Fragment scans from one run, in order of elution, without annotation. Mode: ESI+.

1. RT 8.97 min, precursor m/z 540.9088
- S (> 30 %): 200.951
- M (5–30 %): 93.060 133.097 205.117 211.020 226.944 258.229 265.968 269.145 282.311 311.938 322.329 338.363 339.342 351.324 393.252 413.330 429.269 470.358 537.621 538.575 538.606

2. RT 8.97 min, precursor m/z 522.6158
- S (> 30 %): 123.122 159.114 191.177 206.133 209.113 225.134 230.130 249.022 289.092 301.206 329.244 330.249 356.310 375.153 389.162 457.277 485.380 486.222 488.828 489.326 520.251 520.732

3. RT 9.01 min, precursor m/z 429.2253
- S (> 30 %): 158.963 317.085
- M (5–30 %): 90.981 98.982 109.100 118.902 137.050 158.987 159.962 164.895 189.119 204.959 206.957 226.121 226.943 233.039 282.168 317.139 318.083 319.082 335.093 389.058

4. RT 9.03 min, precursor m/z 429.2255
- S (> 30 %): 204.959 317.083
- M (5–30 %): 90.980 158.961 159.959 174.971 179.107 206.958 226.949 231.032 258.070 318.087 319.084 339.208 342.242 385.244 395.313 413.348 427.308
- W (≤ 5 %): 182.895 248.141 325.264

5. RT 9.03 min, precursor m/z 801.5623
- S (> 30 %): 395.312
- M (5–30 %): 396.314 397.321 429.209 430.211
- W (≤ 5 %): 396.897 431.213

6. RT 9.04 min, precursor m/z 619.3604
- S (> 30 %): 293.151 349.172
- M (5–30 %): 158.957 186.102 200.958 226.954 238.244 251.116 287.242 294.163 320.287 327.197 328.203 336.928 337.915 340.360 350.170 356.158 415.281 430.208 564.258 579.760

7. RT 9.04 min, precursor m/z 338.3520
- S (> 30 %): 256.259
- M (5–30 %): 102.095 116.102 119.084 129.053 158.147 214.236 253.896 256.302 257.268 257.946 258.941 299.310 311.153 324.163
- W (≤ 5 %): 174.813 256.835 256.991 258.179 311.982

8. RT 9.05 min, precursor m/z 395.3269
- S (> 30 %): 393.200
- M (5–30 %): 175.954 203.108 213.162 226.870 226.945 255.268 329.238 355.253 360.090 392.871

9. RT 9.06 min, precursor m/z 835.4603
- S (> 30 %): 429.209 430.211
- M (5–30 %): 158.967 196.073 226.953 294.934 317.083 362.924 376.323 430.915 431.206 470.226 498.896
- W (≤ 5 %): 200.955 264.915 395.309 427.249 431.914 499.879 634.924 686.771 833.498

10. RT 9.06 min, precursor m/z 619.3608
- S (> 30 %): 183.111 200.949 226.945 263.140 265.966 268.942 293.143 327.187 349.172 350.187 355.261 388.842 422.932 429.193
- M (5–30 %): 183.076 249.161 277.109 336.935 378.926 382.896 395.321 467.326

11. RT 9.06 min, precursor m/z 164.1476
- S (> 30 %): 134.094 135.102
- M (5–30 %): 93.073 107.087 117.123 120.078 120.092 121.086 122.096 136.108 139.005 146.102 148.110 149.121 150.120
- W (≤ 5 %): 149.894

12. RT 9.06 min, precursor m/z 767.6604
- S (> 30 %): 184.072 226.948 362.929 395.310 397.325
- M (5–30 %): 158.962 218.913 227.959 377.173 387.309 388.850 392.291 393.293 396.312 406.911 429.203 431.207 491.214 498.907 760.862 764.649 766.152

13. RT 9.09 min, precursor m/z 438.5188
- S (> 30 %): 126.035 147.105 187.086 200.947 214.252 231.095 237.039 242.283 243.281 271.316 280.343 302.369 375.220 381.173
- M (5–30 %): 322.199 436.738

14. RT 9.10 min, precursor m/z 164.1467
- S (> 30 %): 134.096 135.104
- M (5–30 %): 105.058 106.064 118.062 120.080 121.085 122.057 122.094 136.112 146.093 148.111 149.121 162.124

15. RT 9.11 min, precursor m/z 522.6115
- S (> 30 %): 77.901 122.072 200.945 212.153 226.943 228.962 249.910 251.180 263.273 270.311 279.085 309.212 317.867 317.891 324.196 330.237 391.190 414.897 416.333 462.757 464.364 519.299

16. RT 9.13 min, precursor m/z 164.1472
- S (> 30 %): 120.079 135.103
- M (5–30 %): 105.074 106.062 121.089 133.073 134.098 136.107 146.095 148.110 149.119 162.132 164.143

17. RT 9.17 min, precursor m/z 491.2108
- S (> 30 %): 209.111 224.139 289.088 379.068
- M (5–30 %): 113.020 113.974 114.019 153.049 179.099 182.090 210.118 218.919 225.091 261.150 279.149 290.095 291.052 303.054 307.908 381.074 428.375 489.291

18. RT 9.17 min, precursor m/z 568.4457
- S (> 30 %): 226.950
- M (5–30 %): 101.080 118.077 119.090 133.099 137.126 145.096 147.117 158.962 183.116 193.104 197.132 198.128 201.129 201.168 209.143 221.128 225.169 229.101 341.346 349.275 476.367

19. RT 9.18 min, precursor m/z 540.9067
- S (> 30 %): 200.951 226.956 538.589
- M (5–30 %): 119.007 158.970 173.079 184.066 197.127 197.970 201.962 223.148 265.964 270.878 333.254 336.934 381.299 427.173 457.299 473.315 474.394 478.334 538.628

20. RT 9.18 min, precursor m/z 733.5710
- S (> 30 %): 184.099 226.948 256.960 311.941 393.296
- M (5–30 %): 129.987 216.931 238.123 264.930 281.074 285.916 362.922 367.330 378.920 390.058 396.325 396.999 403.205 421.920 489.881 498.893 505.411

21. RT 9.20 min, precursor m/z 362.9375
- S (> 30 %): 100.080 123.119 153.128 158.963 182.146 228.959 247.241
- M (5–30 %): 90.978 93.064 111.122 121.091 128.107 226.943 227.021 230.060 230.150 241.154 242.060 261.156 265.254 282.281 344.223

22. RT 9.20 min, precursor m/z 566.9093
- S (> 30 %): 158.962 226.950
- M (5–30 %): 132.099 135.001 145.102 156.090 159.110 173.126 183.106 189.169 196.122 225.153 227.105 228.947 240.106 251.145 362.932 363.168 393.302 512.364 534.754 564.426

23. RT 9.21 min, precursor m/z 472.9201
- S (> 30 %): 200.949
- M (5–30 %): 134.999 172.043 202.854 203.918 241.148 336.914 336.991 340.082 360.333 361.207 361.335 362.918 363.083 363.172 363.206 413.270 417.252 418.252 470.366 471.269 471.326

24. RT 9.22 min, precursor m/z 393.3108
- S (> 30 %): 149.025 150.022 196.016 281.168
- M (5–30 %): 135.902 167.034 167.067 169.049 243.061 251.183 282.187 286.212 335.247 386.700

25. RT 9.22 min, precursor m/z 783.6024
- S (> 30 %): 393.299 413.266
- M (5–30 %): 394.302 414.272
- W (≤ 5 %): 301.138 395.300 415.266

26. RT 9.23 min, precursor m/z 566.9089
- S (> 30 %): 158.967 226.950
- M (5–30 %): 106.074 119.083 155.084 157.091 159.113 160.119 171.113 173.136 183.117 194.112 198.133 211.070 227.950 228.962 299.229 303.204 414.294 415.278 442.942 564.926

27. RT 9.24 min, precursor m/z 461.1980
- S (> 30 %): 236.931 281.176 349.057 350.062 393.294
- M (5–30 %): 182.990 226.097 227.098 230.920 237.925 239.937 243.111 261.075 265.947 270.307 279.188 297.221 351.057 375.309 394.307 459.273 459.329

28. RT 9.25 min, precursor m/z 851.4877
- S (> 30 %): 461.183 462.186
- M (5–30 %): 226.950 310.939 394.321 413.267 463.181 464.189
- W (≤ 5 %): 158.959 184.072 185.067 200.956 219.185 310.171 393.282 431.295 460.669 465.853 477.156 548.477 582.882 704.519

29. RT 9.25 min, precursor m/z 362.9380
- S (> 30 %): 158.963 226.950
- M (5–30 %): 90.977 101.112 111.078 125.098 125.132 135.117 140.115 159.972 165.079 165.163 177.157 191.186 223.198 226.217 229.019 282.274 294.930 361.243 361.285 361.323

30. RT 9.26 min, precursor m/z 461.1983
- S (> 30 %): 236.929 349.056 350.064
- M (5–30 %): 113.971 140.956 158.961 179.102 217.090 225.091 226.091 226.947 237.930 243.100 258.063 259.079 259.199 260.087 290.040 293.133 351.042 366.042 394.301

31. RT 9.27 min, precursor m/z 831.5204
- S (> 30 %): 461.177 462.182
- M (5–30 %): 158.960 226.954 235.175 242.919 336.921 352.912 362.928 393.296 413.265 430.912 438.497 463.179 464.189 465.167 472.899 522.591 558.850 582.857 624.876 831.513

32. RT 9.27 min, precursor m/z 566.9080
- S (> 30 %): 158.963 226.949
- M (5–30 %): 95.086 131.080 147.116 157.098 158.101 159.964 161.090 172.115 190.132 211.141 227.949 259.221 305.177 341.361 362.916 366.160 430.829 508.304 509.238 550.559

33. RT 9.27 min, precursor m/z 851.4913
- S (> 30 %): 461.182 462.190 463.184
- M (5–30 %): 159.966 200.947 215.150 226.945 242.917 336.920 349.059 378.918 387.346 413.261 422.869 446.904 447.913 454.171 479.174 536.620 551.310 608.856 801.533

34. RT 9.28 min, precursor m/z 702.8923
- S (> 30 %): 226.950 362.922 393.297
- M (5–30 %): 158.962 227.955 242.914 243.932 294.931 334.305 365.129 394.286 430.910 434.895 435.863 476.881 540.874 541.314 574.498 634.775 650.876 681.671 701.380

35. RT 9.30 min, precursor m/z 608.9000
- S (> 30 %): 200.950
- M (5–30 %): 125.092 200.986 202.963 214.099 217.931 226.954 227.953 239.206 242.915 242.961 264.268 309.137 310.935 324.234 325.167 336.924 360.158 370.233 395.301 430.914 605.348

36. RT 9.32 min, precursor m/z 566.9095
- S (> 30 %): 158.964 226.951
- M (5–30 %): 90.975 116.059 131.074 147.122 149.122 159.969 160.963 185.131 186.143 193.161 197.129 227.954 265.191 281.177 294.950 326.860 328.214 363.927 430.316 448.386

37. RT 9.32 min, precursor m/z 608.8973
- S (> 30 %): 158.959 200.951 268.940 336.925 404.921
- M (5–30 %): 203.193 265.956 275.925 308.917 320.854 336.249 337.930 430.914 447.906 472.912 480.280 498.840 502.117 524.854 586.673 589.361 606.569

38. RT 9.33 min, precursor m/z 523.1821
- S (> 30 %): 209.113 224.135
- M (5–30 %): 113.020 210.116 225.135 227.120 242.147 256.125 288.081 289.074
- W (≤ 5 %): 167.064 168.070 196.109 223.141 253.189 258.069 258.139 266.158 347.111 458.143 488.026 520.362

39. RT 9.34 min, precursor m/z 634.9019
- S (> 30 %): 226.949
- M (5–30 %): 158.963 164.923 200.961 227.957 228.946 259.200 262.263 264.270 278.287 294.937 294.984 309.256 321.171 331.257 362.931 498.896 556.879 556.916 598.425 598.590 618.468

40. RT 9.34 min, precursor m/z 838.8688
- S (> 30 %): 226.947 362.922 430.916
- M (5–30 %): 104.101 158.967 173.067 184.084 242.918 336.928 351.221 392.911 431.920 488.888 498.918 501.469 540.900 566.883 578.846 601.515 699.435 701.700 770.831

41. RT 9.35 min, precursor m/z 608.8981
- S (> 30 %): 158.969 200.949 336.923
- M (5–30 %): 162.946 177.091 191.040 202.952 216.921 224.132 226.953 227.950 230.926 257.952 266.911 310.931 326.906 362.913 381.281 407.297 419.815 480.318 606.681

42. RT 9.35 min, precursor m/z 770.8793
- S (> 30 %): 226.952 362.923 430.911
- M (5–30 %): 158.960 161.094 173.088 184.075 294.938 295.949 326.899 362.852 363.937 364.925 394.311 431.211 495.179 504.147 607.019 628.581 637.278 642.857 702.613

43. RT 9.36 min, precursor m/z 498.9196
- S (> 30 %): 158.963 226.949
- M (5–30 %): 90.979 159.965 207.067 227.176 244.086 247.913 267.123 280.896 294.933 353.190 381.212 440.293 461.357 466.239 473.815 497.249
- W (≤ 5 %): 158.997

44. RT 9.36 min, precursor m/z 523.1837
- S (> 30 %): 224.137
- M (5–30 %): 112.009 113.026 121.104 157.098 158.960 179.112 184.985 197.092 197.126 209.110 225.143 242.143 243.076 263.179 270.320 288.075 312.326 409.207 507.388 508.541 521.367

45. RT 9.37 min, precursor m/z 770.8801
- S (> 30 %): 184.070 226.950 294.943 362.928 430.911
- M (5–30 %): 151.129 158.964 227.949 333.234 335.257 336.933 363.946 395.305 431.919 447.905 477.292 496.859 498.895 500.922 540.877 540.910 664.841

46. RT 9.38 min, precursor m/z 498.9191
- S (> 30 %): 158.964 226.950
- M (5–30 %): 90.977 184.887 213.974 216.058 227.918 227.952 230.947 249.253 252.873 294.042 294.937 299.986 301.204 320.854 365.199 385.139 467.826 496.305 496.535 497.303

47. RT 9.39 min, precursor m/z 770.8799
- S (> 30 %): 226.951 362.924 430.915 430.949 498.902
- M (5–30 %): 185.072 239.087 294.933 362.989 432.916 448.403 492.270 502.906 535.407 566.902 611.402 627.569 635.878 734.843 767.498 767.537 768.645

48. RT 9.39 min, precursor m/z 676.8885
- S (> 30 %): 200.952 226.953 336.926
- M (5–30 %): 158.963 249.152 263.254 265.107 268.942 270.975 301.204 306.934 307.143 329.225 378.919 379.923 401.945 404.935 430.906 549.288 641.466 673.557 674.490

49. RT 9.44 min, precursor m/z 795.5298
- S (> 30 %): 127.124 158.967 184.070 226.947 310.933 325.103 391.911 430.917 436.877 442.314 455.223 456.315 468.297 473.921 476.876 489.902 522.446 531.882 676.874 688.768 710.577 793.639

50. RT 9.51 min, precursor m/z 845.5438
- S (> 30 %): 158.961 226.950 257.121 265.963 310.232 362.930 378.897 381.299 396.206 404.930 425.349 431.896 440.157 441.302 493.164 543.287 566.910 582.882 698.217 763.485 772.796 828.527

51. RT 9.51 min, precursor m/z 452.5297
- S (> 30 %): 123.076 149.095 160.962 173.111 184.884 197.125 200.949 264.918 299.157 333.883 340.259 385.180 391.270 414.270

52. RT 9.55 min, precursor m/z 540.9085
- S (> 30 %): 200.949
- M (5–30 %): 119.082 128.055 158.966 171.101 184.889 212.149 226.943 242.933 252.875 282.307 340.351 379.320 385.164 413.266 465.244 472.264 483.532 500.412 503.354 538.598 539.348

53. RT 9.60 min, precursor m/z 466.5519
- S (> 30 %): 90.979 95.083 107.961 129.987 158.960 200.947 220.116 226.949 242.282 265.960 294.933 323.117 333.270 334.263 341.234 343.193 405.111 409.224 446.218 455.243 463.484
- M (5–30 %): 380.245

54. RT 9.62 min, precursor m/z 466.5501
- S (> 30 %): 129.990 135.002 158.962 163.112 226.947 226.979 242.288 270.308 357.148 357.265 460.376 462.035 464.429
- M (5–30 %): 185.132 464.292 464.524

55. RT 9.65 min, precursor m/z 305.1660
- S (> 30 %): 175.118 212.237 215.126

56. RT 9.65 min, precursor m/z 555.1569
- S (> 30 %): 224.137 226.950
- M (5–30 %): 153.049 158.963 169.108 194.125 200.953 209.115 216.926 225.084 225.145 255.096 256.115 256.972 285.122 368.394 409.156 421.110 439.267 485.357 491.199 493.361

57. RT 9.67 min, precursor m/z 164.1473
- S (> 30 %): 134.095 135.102
- M (5–30 %): 96.077 107.079 119.067 120.084 121.080 122.083 133.861 133.877 136.104 146.090 148.111 149.116 150.115
- W (≤ 5 %): 91.053

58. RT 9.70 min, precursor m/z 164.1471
- S (> 30 %): 120.078 134.095 135.103 148.108
- M (5–30 %): 107.068 108.083 115.055 117.066 121.085 135.077 136.099 146.098 147.094 148.144 149.115 150.129

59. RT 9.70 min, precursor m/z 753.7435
- S (> 30 %): 388.350 389.352
- M (5–30 %): 216.144 221.138 266.966 310.937 319.186 336.922 362.921 379.246 379.917 389.384 390.355 407.288 430.915 443.918 464.923 472.882 498.899 579.437 709.368 710.410

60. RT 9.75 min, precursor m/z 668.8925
- S (> 30 %): 158.965 226.949 498.890 566.860
- M (5–30 %): 150.125 158.989 162.096 227.952 265.959 295.131 328.989 362.930 392.220 395.297 430.910 431.914 457.278 464.950 468.885 535.327 566.891 567.898

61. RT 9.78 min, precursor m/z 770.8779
- S (> 30 %): 226.950 294.937 362.922 430.908
- M (5–30 %): 158.966 184.074 227.953 349.246 363.935 413.310 431.919 447.920 450.890 456.835 489.876 492.293 498.902 499.820 522.328 566.903 637.265 767.538

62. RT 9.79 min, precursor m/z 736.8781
- S (> 30 %): 226.949 430.909
- M (5–30 %): 90.975 174.933 200.946 270.928 292.149 294.927 362.921 447.916 467.537 468.527 535.353 540.907 556.825 566.859 597.974 605.909 668.522 702.837 702.900 733.373

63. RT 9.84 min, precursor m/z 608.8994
- S (> 30 %): 200.950 336.924
- M (5–30 %): 159.974 174.946 197.974 226.948 237.111 242.920 243.946 262.252 264.931 265.956 268.969 273.134 284.300 310.919 362.915 388.232 446.910 601.884 605.541 606.247

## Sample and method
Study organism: Scleractinia
Instrument: maXis
Preparation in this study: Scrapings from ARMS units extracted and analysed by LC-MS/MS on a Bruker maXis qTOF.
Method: maXis qTOF LC-MS
Material: ARMS unit scrapings
Setting: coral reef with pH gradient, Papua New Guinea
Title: Papua New Guinea pH gradient ARMS
MassIVE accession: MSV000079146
